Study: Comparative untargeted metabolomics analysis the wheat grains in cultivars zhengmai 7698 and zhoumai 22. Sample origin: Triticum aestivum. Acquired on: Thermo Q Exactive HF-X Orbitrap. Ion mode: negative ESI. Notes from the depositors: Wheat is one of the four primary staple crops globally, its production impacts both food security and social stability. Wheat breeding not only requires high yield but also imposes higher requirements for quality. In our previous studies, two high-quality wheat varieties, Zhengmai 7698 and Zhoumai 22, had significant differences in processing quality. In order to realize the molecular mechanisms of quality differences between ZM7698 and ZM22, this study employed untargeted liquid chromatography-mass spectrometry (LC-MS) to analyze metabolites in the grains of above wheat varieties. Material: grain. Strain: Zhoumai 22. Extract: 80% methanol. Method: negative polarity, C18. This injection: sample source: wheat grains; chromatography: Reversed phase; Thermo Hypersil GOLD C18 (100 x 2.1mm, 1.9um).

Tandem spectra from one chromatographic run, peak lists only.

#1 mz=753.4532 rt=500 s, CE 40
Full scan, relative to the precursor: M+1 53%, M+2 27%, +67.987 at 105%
[132.844, 14];
[189.064, 17];
[237.799, 15];
[297.247, 23];
[301.001, 100];
[365.233, 17];
[534.560, 17];
[550.431, 16];
[710.132, 18];
[710.252, 27]

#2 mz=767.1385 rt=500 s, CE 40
[72.087, 23];
[192.015, 24];
[214.950, 27];
[279.235, 48];
[300.971, 100];
[301.015, 76];
[497.108, 25];
[710.218, 47]

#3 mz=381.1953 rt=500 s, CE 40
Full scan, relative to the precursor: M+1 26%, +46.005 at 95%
[90.971, 2];
[146.962, 3];
[148.967, 1];
[160.978, 2];
[174.957, 3];
[176.962, 3];
[201.045, 1];
[206.127, 1];
[214.911, 2];
[214.946, 6];
[214.977, 2];
[215.064, 1];
[216.211, 1];
[216.230, 4];
[216.251, 4];
[216.274, 1];
[225.011, 1];
[288.729, 1];
[295.230, 1];
[297.248, 3];
[301.000, 4];
[313.242, 2];
[317.214, 2];
[327.131, 1];
[329.148, 3];
[331.165, 3];
[333.178, 2];
[340.989, 2];
[347.157, 2];
[349.172, 5];
[351.185, 15];
[353.202, 4];
[363.150, 1];
[379.186, 3];
[381.196, 100]

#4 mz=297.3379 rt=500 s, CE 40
[155.109, 38];
[251.241, 42];
[279.233, 100];
[295.233, 33]

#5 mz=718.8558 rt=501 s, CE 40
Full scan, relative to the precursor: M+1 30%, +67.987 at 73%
[121.059, 19];
[143.005, 18];
[196.079, 18];
[301.004, 100];
[345.791, 18];
[408.400, 19];
[483.175, 23];
[523.748, 19];
[552.182, 18];
[710.397, 26]

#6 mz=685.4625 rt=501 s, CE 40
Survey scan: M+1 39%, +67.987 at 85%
[93.887, 6];
[111.013, 6];
[131.980, 6];
[208.761, 5];
[213.826, 100];
[297.247, 20];
[300.999, 28];
[304.058, 6];
[365.235, 19];
[454.674, 5];
[528.166, 6]

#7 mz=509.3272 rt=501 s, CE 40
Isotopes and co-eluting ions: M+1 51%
[81.033, 29];
[123.044, 100];
[133.838, 3];
[145.916, 4];
[146.961, 28];
[174.955, 46];
[236.287, 5];
[236.952, 5];
[300.977, 19];
[304.914, 39];
[385.280, 5];
[509.329, 87]

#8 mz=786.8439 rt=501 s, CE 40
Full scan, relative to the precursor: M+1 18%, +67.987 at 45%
[224.936, 25];
[300.998, 100];
[320.003, 25];
[769.797, 32]

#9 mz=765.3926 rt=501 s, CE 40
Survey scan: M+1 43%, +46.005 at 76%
[101.024, 18];
[112.077, 14];
[148.028, 17];
[216.223, 68];
[216.248, 100];
[238.847, 17];
[252.277, 19];
[300.978, 43];
[485.153, 21]

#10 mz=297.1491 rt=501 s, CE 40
[155.107, 36];
[251.238, 50];
[279.233, 100];
[295.228, 37]

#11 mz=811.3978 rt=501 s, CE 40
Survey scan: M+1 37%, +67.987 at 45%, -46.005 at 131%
[131.007, 11];
[133.071, 12];
[198.977, 14];
[215.967, 100];
[215.992, 18];
[239.173, 13];
[300.965, 14];
[301.000, 29]

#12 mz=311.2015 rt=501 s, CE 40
[96.959, 3];
[98.955, 8];
[98.963, 2];
[118.965, 8];
[146.960, 52];
[149.096, 10];
[160.976, 2];
[174.955, 100];
[183.012, 10];
[184.019, 1];
[197.027, 2];
[242.943, 7];
[243.196, 1];
[300.986, 1];
[311.201, 3]

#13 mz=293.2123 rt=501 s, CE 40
[59.013, 6];
[89.023, 63];
[96.959, 100];
[157.011, 47];
[178.995, 6];
[185.004, 6];
[222.240, 5];
[252.992, 10];
[272.999, 10];
[293.216, 82]

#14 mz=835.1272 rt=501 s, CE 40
[78.959, 22];
[135.003, 26];
[300.991, 100];
[301.053, 31];
[361.824, 23];
[710.448, 29]

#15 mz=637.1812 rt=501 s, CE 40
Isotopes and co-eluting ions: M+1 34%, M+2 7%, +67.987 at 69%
[112.986, 43];
[117.929, 11];
[216.060, 100];
[300.973, 16];
[301.007, 26];
[365.237, 16]

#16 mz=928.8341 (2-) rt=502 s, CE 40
[195.476, 7];
[214.876, 100];
[300.969, 10];
[301.004, 23];
[465.050, 8];
[644.173, 9]

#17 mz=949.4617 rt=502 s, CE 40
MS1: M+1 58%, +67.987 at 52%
[259.299, 14];
[279.239, 19];
[300.962, 27];
[301.004, 100];
[451.231, 15];
[454.328, 13];
[710.383, 21]

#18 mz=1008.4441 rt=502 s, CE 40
[159.167, 20];
[255.234, 31];
[279.237, 64];
[300.966, 41];
[301.008, 100];
[552.364, 21];
[709.523, 53]

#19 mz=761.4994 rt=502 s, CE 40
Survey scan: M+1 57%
[61.595, 14];
[62.472, 36];
[77.210, 15];
[85.428, 17];
[88.067, 16];
[300.994, 100];
[306.600, 16];
[710.405, 24]

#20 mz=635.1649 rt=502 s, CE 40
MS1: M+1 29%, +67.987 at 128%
[51.501, 15];
[62.531, 40];
[62.534, 19];
[134.606, 21];
[152.430, 19];
[301.006, 100];
[441.882, 17]

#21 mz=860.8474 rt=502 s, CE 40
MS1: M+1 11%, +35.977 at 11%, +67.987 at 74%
[300.991, 100];
[311.130, 19];
[541.434, 19];
[711.458, 27]

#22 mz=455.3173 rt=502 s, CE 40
[112.984, 96];
[114.990, 42];
[153.056, 19];
[172.061, 12];
[177.156, 12];
[180.975, 21];
[182.978, 16];
[227.202, 73];
[243.811, 14];
[250.967, 30];
[260.713, 13];
[300.980, 100];
[387.216, 31];
[411.331, 31]

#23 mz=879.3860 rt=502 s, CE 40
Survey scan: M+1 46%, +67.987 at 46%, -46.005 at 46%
[75.065, 29];
[142.130, 28];
[148.022, 31];
[300.979, 100];
[311.964, 31];
[630.834, 36]

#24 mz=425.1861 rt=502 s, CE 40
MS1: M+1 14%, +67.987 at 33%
[79.108, 5];
[160.975, 6];
[174.958, 12];
[218.053, 36];
[228.207, 6];
[265.168, 6];
[288.939, 16];
[300.990, 12];
[312.771, 6];
[379.187, 20];
[425.187, 100]

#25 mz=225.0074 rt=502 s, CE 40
[67.037, 2];
[71.013, 2];
[74.990, 6];
[89.023, 18];
[116.997, 2];
[150.989, 4];
[157.011, 9];
[176.998, 4];
[179.056, 3];
[204.989, 16];
[208.976, 70];
[216.841, 17];
[225.007, 100]

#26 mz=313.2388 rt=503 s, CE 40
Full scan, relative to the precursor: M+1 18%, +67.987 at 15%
[57.034, 3];
[66.043, 2];
[91.021, 5];
[146.961, 5];
[148.967, 3];
[174.957, 7];
[176.961, 8];
[185.010, 9];
[214.125, 46];
[216.992, 4];
[251.237, 14];
[252.990, 3];
[264.994, 6];
[272.999, 5];
[290.200, 3];
[293.001, 4];
[295.227, 23];
[300.990, 13];
[313.238, 100]

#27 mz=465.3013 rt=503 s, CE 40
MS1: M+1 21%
[78.052, 4];
[96.960, 4];
[120.881, 3];
[135.046, 6];
[300.966, 8];
[301.007, 22];
[364.032, 4];
[421.318, 4];
[435.044, 5];
[450.067, 7];
[465.300, 100]

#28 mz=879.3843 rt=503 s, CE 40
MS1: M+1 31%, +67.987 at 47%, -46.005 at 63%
[280.286, 12];
[300.986, 100];
[346.879, 15];
[710.047, 15];
[710.176, 21]

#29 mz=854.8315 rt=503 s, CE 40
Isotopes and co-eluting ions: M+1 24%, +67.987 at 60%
[215.858, 95];
[215.883, 100];
[271.786, 17];
[301.005, 43];
[329.950, 16]

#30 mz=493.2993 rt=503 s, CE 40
[79.957, 25];
[96.960, 23];
[110.975, 8];
[112.985, 14];
[146.961, 15];
[174.955, 34];
[214.268, 97];
[225.009, 18];
[254.060, 7];
[288.939, 14];
[300.970, 11];
[301.010, 17];
[353.027, 7];
[425.185, 35];
[493.300, 100]

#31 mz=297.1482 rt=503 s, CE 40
[155.109, 37];
[157.088, 27];
[251.241, 41];
[279.233, 100];
[295.232, 28]

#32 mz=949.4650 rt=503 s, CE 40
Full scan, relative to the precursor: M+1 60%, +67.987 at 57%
[76.605, 5];
[98.621, 6];
[213.536, 13];
[213.561, 100];
[300.984, 26];
[528.736, 6]

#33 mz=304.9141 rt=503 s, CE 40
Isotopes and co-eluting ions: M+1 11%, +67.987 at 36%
[62.957, 2];
[118.965, 12];
[125.926, 2];
[146.960, 71];
[174.930, 2];
[174.955, 100];
[178.992, 2];
[213.791, 6];
[213.817, 26];
[216.990, 2];
[237.001, 2];
[244.986, 4];
[264.993, 6];
[284.997, 2];
[300.970, 3];
[301.011, 4];
[304.916, 12]

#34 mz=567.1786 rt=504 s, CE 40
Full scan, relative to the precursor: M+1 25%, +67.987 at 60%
[52.949, 11];
[77.077, 14];
[112.985, 100];
[130.984, 33];
[158.978, 83];
[174.955, 16];
[226.969, 51];
[244.207, 12];
[294.956, 31];
[301.007, 37];
[363.221, 34]

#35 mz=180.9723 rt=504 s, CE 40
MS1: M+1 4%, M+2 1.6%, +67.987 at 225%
[59.013, 2];
[68.995, 1];
[71.013, 2];
[84.990, 1];
[89.023, 2];
[101.023, 2];
[112.984, 100];
[151.004, 1];
[166.026, 2]

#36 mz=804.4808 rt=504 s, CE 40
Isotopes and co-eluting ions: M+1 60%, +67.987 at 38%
[78.958, 39];
[152.996, 51];
[277.221, 34];
[279.238, 80];
[281.252, 52];
[301.005, 100];
[433.957, 29];
[693.479, 29];
[736.510, 31]

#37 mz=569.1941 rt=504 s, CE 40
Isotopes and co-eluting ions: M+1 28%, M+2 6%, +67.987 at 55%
[66.047, 4];
[80.943, 5];
[112.985, 100];
[180.974, 12];
[223.843, 5];
[248.963, 8];
[297.245, 32];
[300.985, 36];
[365.231, 41];
[433.226, 6]

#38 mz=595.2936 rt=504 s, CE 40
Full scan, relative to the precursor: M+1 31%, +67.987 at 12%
[55.012, 5];
[59.066, 5];
[78.958, 57];
[96.969, 10];
[150.103, 5];
[152.995, 72];
[171.007, 10];
[213.885, 75];
[213.910, 15];
[223.004, 8];
[241.014, 12];
[254.113, 6];
[277.221, 13];
[279.238, 9];
[300.988, 25];
[527.287, 50];
[595.289, 100]

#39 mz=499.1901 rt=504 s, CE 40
[112.985, 81];
[114.988, 22];
[130.983, 55];
[144.871, 18];
[158.978, 100];
[226.965, 73];
[261.170, 14];
[294.958, 18];
[295.231, 41];
[300.968, 45];
[301.010, 57];
[344.898, 17];
[363.219, 58];
[408.443, 17]

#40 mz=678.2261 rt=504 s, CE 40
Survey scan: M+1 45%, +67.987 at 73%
[97.999, 27];
[231.014, 36];
[301.000, 100];
[388.983, 29];
[474.269, 49]
